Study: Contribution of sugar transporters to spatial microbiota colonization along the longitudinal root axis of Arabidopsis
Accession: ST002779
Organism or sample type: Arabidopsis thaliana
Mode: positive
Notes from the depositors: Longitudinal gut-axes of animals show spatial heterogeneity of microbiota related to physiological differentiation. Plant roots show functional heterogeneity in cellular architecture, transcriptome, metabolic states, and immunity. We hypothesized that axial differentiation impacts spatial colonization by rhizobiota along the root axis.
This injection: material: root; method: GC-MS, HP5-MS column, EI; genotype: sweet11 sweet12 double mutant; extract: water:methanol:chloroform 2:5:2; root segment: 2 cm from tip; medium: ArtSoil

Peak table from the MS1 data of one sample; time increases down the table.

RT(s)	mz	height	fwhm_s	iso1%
1094	489.0	1.1e3	2	-
1095	205.0	3.6e3	2	-
1095	265.0	2.1e3	2	-
1095	433.1	1.9e3	2	30
1095	97.0	1.7e3	7	-
1095	279.0	1.5e3	2	-
1095	421.2	1.4e3	2	40
1095	331.1	3.1e3	2	-
1095	307.1	1.9e3	2	28
1095	259.0	1.7e3	2	-
1095	318.1	1.3e3	24	-
1095	189.0	1.2e3	3	-
1095	191.0	5.9e3	3	-
1095	217.1	5.8e3	4	26
1095	319.1	1.7e3	2	-
1095	332.1	1.3e3	2	-
1095	262.0	1.2e3	2	-
1095	305.1	1.5e3	2	-
1097	66.9	1.5e3	47	-
1102	132.0	2.7e3	2	-
1102	145.0	1.3e3	3	-
1102	117.0	3.9e3	3	-
1102	369.2	2.7e3	2	28
1102	218.0	1.8e3	3	-
1106	66.9	1.3e3	14	-
1109	182.0	1.2e3	2	-
1111	96.0	1.8e3	38	-
1111	331.0	1.1e3	6	-
1113	299.1	5.7e3	2	23
1113	387.1	3.0e3	2	27
1113	315.1	5.1e3	2	35
1113	318.1	8.2e3	2	35
1113	389.1	1.5e3	2	28
1114	317.1	1.2e3	2	-
1118	66.9	1.5e3	28	-
1118	369.0	1.3e3	2	-
1118	221.0	4.2e3	2	26
1118	295.0	2.1e3	2	-
1123	129.0	2.7e3	2	-
1123	201.0	1.5e3	2	-
1126	361.1	1.9e3	2	38
1126	430.2	3.2e3	2	44
1126	360.1	2.6e3	2	-
1126	205.0	2.3e3	2	-
1126	520.2	1.9e3	2	43
1126	245.0	1.5e3	3	-
1133	165.0	1.1e3	2	-
1137	361.1	2.1e3	2	35
1140	205.0	3.0e3	2	-
1141	206.1	1.9e3	2	-
1142	245.0	1.1e3	3	-
1142	218.0	1.5e3	4	-
1142	273.1	2.0e3	2	-
1142	319.1	1.4e3	3	-
1142	157.0	1.3e3	3	-
1142	231.0	1.1e3	2	-
1143	363.1	1.7e3	2	-
1144	118.0	1.2e3	2	-
1144	117.0	4.7e3	3	-
1144	161.0	1.5e3	2	-
1144	116.0	2.3e3	2	-
1144	100.9	1.5e3	3	-
1146	361.1	3.0e3	2	34
1146	172.0	1.6e3	2	-
1147	206.0	1.2e3	3	-
1148	369.1	4.5e3	2	-
1148	296.1	3.9e3	2	-
1148	205.0	3.2e3	2	-
1148	324.9	2.9e3	2	32
1148	265.0	2.8e3	2	27
1148	460.9	1.7e3	2	43
1148	339.0	1.6e3	2	-
1148	417.0	1.6e3	2	45
1148	402.9	1.4e3	1	-
1148	219.0	1.3e3	3	-
1148	341.0	9.2e3	2	31
1148	431.1	6.4e3	2	35
1148	266.9	5.4e3	2	30
1148	415.0	5.0e3	2	39
1148	505.1	4.1e3	2	37
1148	401.0	3.8e3	2	41
1148	326.9	3.6e3	2	34
1148	297.1	2.2e3	2	27
1148	399.0	2.1e3	2	32
1148	279.0	2.1e3	1	-
1148	370.0	1.9e3	1	-
1148	489.0	1.5e3	2	33
1148	475.0	1.5e3	2	41
1148	145.0	1.8e3	2	-
1148	577.1	1.6e3	2	56
1155	175.0	1.1e3	9	-
1155	319.0	1.2e3	6	-
1160	371.3	6.2e3	1	27
1160	203.0	1.7e3	2	-
1160	239.2	1.6e3	2	28
1167	299.0	1.1e3	3	34
1168	361.1	1.8e3	3	-
1169	315.0	1.4e3	14	-
1170	369.1	1.4e3	2	-
1171	295.0	1.7e3	2	28
1171	273.1	1.6e3	2	-
1171	212.0	1.1e3	2	-
1171	218.1	7.4e3	2	-
1171	246.1	6.3e3	1	25
1171	232.1	4.8e3	2	-
1171	221.0	3.5e3	2	-
1171	345.1	3.0e3	1	-
1171	219.0	2.5e3	2	-
1171	128.0	2.5e3	2	-
1171	355.1	1.9e3	2	38
1171	68.0	1.7e3	2	-
1171	260.1	1.7e3	2	-
1171	258.1	1.5e3	1	-
1171	233.1	1.4e3	1	-
1171	70.0	1.4e3	3	-
1171	346.0	1.2e3	2	-
1171	373.2	1.9e3	2	-
1171	142.0	1.8e3	1	-
1171	157.0	1.5e3	2	-
1171	116.0	1.4e3	2	-
1171	100.0	1.3e3	2	-
1172	316.0	1.1e3	1	-
1175	117.0	4.3e3	3	-
1175	145.0	1.3e3	2	-
1175	132.0	3.3e3	2	-
1175	397.3	2.2e3	2	37
1180	204.1	5.7e3	2	-
1186	129.0	4.2e3	6	-
1197	150.0	1.9e3	2	-
1197	87.0	1.8e3	3	-
1197	175.0	1.7e3	2	-
1197	345.1	4.5e3	2	-
1197	233.1	3.3e3	2	-
1197	115.0	2.6e3	3	-
1197	81.0	2.5e3	2	-
1197	142.0	2.4e3	2	-
1197	119.0	2.1e3	3	-
1197	255.0	2.1e3	2	-
1197	346.1	1.9e3	2	-
1197	118.0	1.8e3	2	-
1197	139.0	1.5e3	2	-
1197	180.9	1.4e3	2	-
1197	209.9	1.1e3	2	-
1197	202.0	1.1e3	2	-
1198	257.1	9.7e3	2	24
1198	157.0	9.5e3	2	17
1198	229.1	9.4e3	2	-
1198	231.1	7.9e3	2	-
1198	305.1	6.5e3	2	-
1198	143.0	6.3e3	2	16
1198	415.1	5.9e3	2	41
1198	259.1	5.8e3	2	28
1198	155.0	5.4e3	2	-
1198	215.1	5.1e3	2	-
1198	203.0	5.1e3	2	-
1198	321.1	4.6e3	2	29
1198	291.1	4.5e3	2	-
1198	206.1	4.0e3	2	-
1198	145.0	3.9e3	2	-
1198	247.1	3.5e3	2	26
1198	347.1	3.5e3	2	-
1198	190.0	3.3e3	2	-
1198	232.0	3.2e3	2	-
1198	306.1	3.1e3	2	-
1198	246.1	3.0e3	2	-
1198	339.0	3.0e3	2	29
1198	293.1	2.9e3	2	32
1198	101.0	2.9e3	2	-
1198	183.0	2.8e3	2	-
1198	109.0	2.6e3	2	-
1198	163.0	2.6e3	2	19
1198	199.0	2.5e3	2	24
1198	227.0	2.4e3	1	-
1198	113.0	2.2e3	2	-
1198	89.0	2.1e3	3	-
1198	475.0	2.0e3	2	46
1198	317.1	2.0e3	2	-
1198	173.0	1.9e3	2	-
1198	307.1	1.8e3	2	-
1198	292.0	1.8e3	2	-
1198	201.0	1.6e3	2	-
1198	458.9	1.4e3	2	48
1198	161.0	1.4e3	2	-
1198	304.1	1.3e3	1	-
1198	128.0	1.3e3	2	-
1198	151.0	1.3e3	2	-
1198	250.9	1.3e3	2	-
1198	235.0	1.2e3	2	23
1198	234.0	1.1e3	2	-
1198	461.9	1.1e3	2	-
1198	535.0	1.1e3	2	49
1198	369.1	8.0e3	2	40
1198	267.0	7.6e3	2	29
1198	401.0	5.7e3	2	40
1198	327.0	5.6e3	2	31
1198	265.0	5.0e3	2	31
1198	505.1	4.4e3	2	33
1198	450.2	3.8e3	2	-
1198	325.0	3.6e3	2	36
1198	279.0	3.5e3	2	-
